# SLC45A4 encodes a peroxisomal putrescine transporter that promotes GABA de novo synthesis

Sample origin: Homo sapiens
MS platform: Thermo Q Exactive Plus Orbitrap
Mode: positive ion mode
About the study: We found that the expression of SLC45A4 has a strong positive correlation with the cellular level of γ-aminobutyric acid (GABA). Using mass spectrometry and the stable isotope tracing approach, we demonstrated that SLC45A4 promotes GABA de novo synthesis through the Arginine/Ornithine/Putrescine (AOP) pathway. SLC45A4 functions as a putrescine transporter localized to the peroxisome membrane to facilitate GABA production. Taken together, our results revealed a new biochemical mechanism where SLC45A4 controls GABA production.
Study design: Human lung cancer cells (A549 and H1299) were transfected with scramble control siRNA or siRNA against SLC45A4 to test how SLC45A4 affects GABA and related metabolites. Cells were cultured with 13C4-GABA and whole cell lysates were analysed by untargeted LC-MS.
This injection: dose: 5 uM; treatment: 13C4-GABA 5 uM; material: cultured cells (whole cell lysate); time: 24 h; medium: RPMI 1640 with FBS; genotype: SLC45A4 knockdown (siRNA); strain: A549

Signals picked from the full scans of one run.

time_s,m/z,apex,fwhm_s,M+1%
20,122.964,3.1e4,4,-
20,115.075,3.0e4,11,-
20,167.964,2.9e4,6,-
20,184.024,3.1e4,10,-
21,423.944,6.2e4,73,-
21,286.948,3.1e4,8,-
21,139.050,3.0e4,56,-
22,429.961,7.2e4,74,-
22,120.056,3.1e4,35,-
22,274.273,3.0e4,29,-
22,277.083,3.8e4,60,-
23,103.087,3.2e4,8,-
23,438.942,3.3e4,52,-
23,172.112,3.1e4,9,-
23,152.100,2.9e4,17,-
24,172.097,4.1e4,63,-
24,229.198,3.1e4,50,-
25,532.160,2.9e4,10,-
25,195.031,3.2e4,5,-
25,380.997,2.9e4,5,-
25,132.065,2.9e4,6,-
26,185.080,2.9e4,8,-
26,84.064,3.1e4,5,-
27,216.027,3.0e4,9,-
27,243.083,3.1e4,5,-
27,445.383,2.9e4,7,-
28,179.994,3.0e4,8,-
28,225.195,3.3e4,10,-
29,316.320,3.0e4,7,-
29,505.947,4.5e4,71,-
29,186.185,3.2e4,4,-
29,138.091,3.1e4,68,-
29,239.665,3.0e4,4,-
30,107.120,3.1e4,3,-
31,267.195,3.0e4,8,-
33,115.075,2.9e4,2,-
33,215.157,3.0e4,16,-
33,225.195,3.5e4,3,-
33,231.099,3.1e4,16,-
34,532.160,3.0e4,2,-
34,289.292,2.9e4,9,-
34,466.979,2.9e4,32,-
34,172.169,3.1e4,9,-
35,184.024,3.2e4,11,-
35,107.120,3.9e4,6,-
35,229.235,3.0e4,5,-
35,554.905,2.9e4,7,-
36,274.910,3.1e4,2,-
36,135.080,3.0e4,3,-
36,132.089,3.0e4,16,-
36,84.064,3.0e4,17,-
37,286.948,3.7e4,8,-
38,266.005,3.0e4,13,-
38,102.055,3.3e4,40,-
39,232.936,3.0e4,11,-
39,239.665,3.5e4,11,-
39,312.362,3.0e4,7,-
40,165.091,3.6e4,36,-
40,180.159,3.0e4,41,-
41,195.044,3.4e4,45,-
42,326.934,3.8e4,38,-
43,182.009,3.1e4,6,-
45,319.895,3.0e4,13,-
45,347.958,1.2e5,74,-
45,207.027,3.3e4,17,-
45,238.165,3.1e4,26,-
45,274.910,3.1e4,5,-
47,167.964,3.0e4,4,-
47,231.099,3.0e4,10,-
48,192.944,3.8e4,59,-
48,344.227,3.1e4,4,-
49,267.171,3.0e4,15,-
49,204.226,3.1e4,50,-
50,107.120,3.1e4,9,-
50,267.195,3.0e4,12,-
50,97.076,3.1e4,25,-
51,228.159,2.9e4,11,-
53,261.130,4.1e4,72,-
53,218.154,2.9e4,20,-
54,316.226,3.1e4,26,-
55,267.195,3.2e4,10,-
56,101.116,3.4e4,68,-
57,146.081,3.0e4,14,-
58,159.185,3.7e4,60,-
59,270.278,3.0e4,17,-
59,204.945,2.9e4,25,-
59,303.977,3.5e4,35,-
60,247.968,2.9e4,24,-
61,132.089,3.2e4,18,-
62,287.220,3.8e4,29,-
63,169.133,3.1e4,54,-
63,466.979,3.4e4,29,-
63,257.135,3.2e4,44,-
63,133.086,2.9e4,7,-
65,367.237,4.0e4,28,-
65,225.109,3.5e4,56,-
65,167.964,3.1e4,18,-
65,554.904,1.3e5,21,-
65,537.877,5.0e4,10,-
65,238.165,3.1e4,7,-
66,90.055,3.2e4,7,-
69,266.005,3.3e4,5,-
69,295.158,3.8e4,37,-
70,850.249,1.5e5,7,-
70,851.249,1.3e5,7,72
70,924.267,1.0e5,7,88
70,686.177,5.0e4,6,-
70,253.923,4.6e4,72,-
70,295.933,3.6e4,68,-
70,777.231,1.5e5,8,-
70,902.392,1.1e5,8,56
71,654.330,4.8e4,3,-
71,267.171,3.0e4,16,-
71,998.286,5.3e4,6,90
71,760.194,3.5e4,3,-
71,687.177,3.4e4,3,-
71,685.434,2.2e5,6,42
71,776.230,2.1e5,7,-
71,429.239,2.1e5,5,32
71,778.229,1.3e5,6,49
71,631.192,6.0e4,6,-
71,822.479,4.5e4,4,-
71,792.627,4.3e4,4,-
71,279.919,3.8e4,30,-
71,207.992,3.5e4,50,-
71,701.407,3.2e4,2,-
71,804.261,3.0e4,2,-
72,813.556,5.9e4,6,-
72,121.028,3.8e4,4,-
72,162.907,6.3e4,31,-
72,656.225,5.5e4,5,-
72,730.242,4.6e4,5,-
72,288.944,4.5e4,66,-
72,613.161,4.4e4,3,-
72,463.130,1.9e5,6,39
72,682.485,1.5e5,6,-
72,371.101,1.4e5,7,-
72,704.211,1.3e5,7,49
72,801.550,6.5e4,6,60
72,943.418,4.4e4,4,-
72,207.028,3.6e4,3,-
73,227.211,1.1e5,6,-
73,297.082,9.1e4,7,-
73,495.268,8.0e4,5,-
73,647.458,7.9e4,7,-
73,411.093,7.4e4,6,-
73,254.211,7.4e4,7,-
73,582.206,7.2e4,6,53
73,612.160,6.7e4,6,-
73,445.119,6.2e4,7,-
73,266.173,6.1e4,7,-
73,378.206,5.1e4,4,-
73,214.987,5.1e4,14,-
73,559.130,5.0e4,6,-
73,490.345,4.9e4,2,-
73,508.990,4.2e4,41,-
73,91.055,3.8e4,4,-
73,167.034,3.1e4,3,-
73,684.201,1.6e5,11,61
73,338.341,1.3e5,7,-
73,311.179,7.7e4,7,-
73,485.112,7.7e4,7,49
73,211.012,6.7e4,8,-
73,508.188,6.4e4,6,-
73,538.143,4.2e4,4,-
73,167.106,3.6e4,5,-
74,208.169,2.5e5,5,-
74,315.174,7.3e4,6,-
74,520.354,6.6e4,4,-
74,95.086,5.6e4,8,-
74,484.253,4.8e4,6,-
74,285.217,4.6e4,3,-
74,320.895,4.1e4,29,-
74,81.070,4.0e4,3,-
74,385.273,3.7e4,2,-
74,245.042,3.3e4,2,-
74,191.143,1.3e5,5,-
74,492.323,1.2e5,7,36
74,406.138,1.1e5,7,-
74,223.063,1.1e5,7,-
74,482.153,8.1e4,6,-
74,354.336,7.8e4,6,-
74,433.390,5.1e4,3,-
74,211.169,5.0e4,5,-
74,389.111,2.2e5,6,31
74,198.185,2.1e5,6,-
74,173.132,1.3e5,5,-
74,401.340,1.2e5,4,-
74,209.177,1.2e5,6,-
74,343.168,8.6e4,5,-
74,163.148,7.8e4,5,-
74,538.519,6.6e4,4,-
74,352.320,6.2e4,4,-
74,272.221,5.4e4,4,-
74,109.101,4.5e4,6,-
74,884.541,4.5e4,2,-
74,227.164,4.4e4,4,-
74,308.206,4.2e4,4,-
74,886.556,4.1e4,3,-
74,814.559,4.1e4,5,-
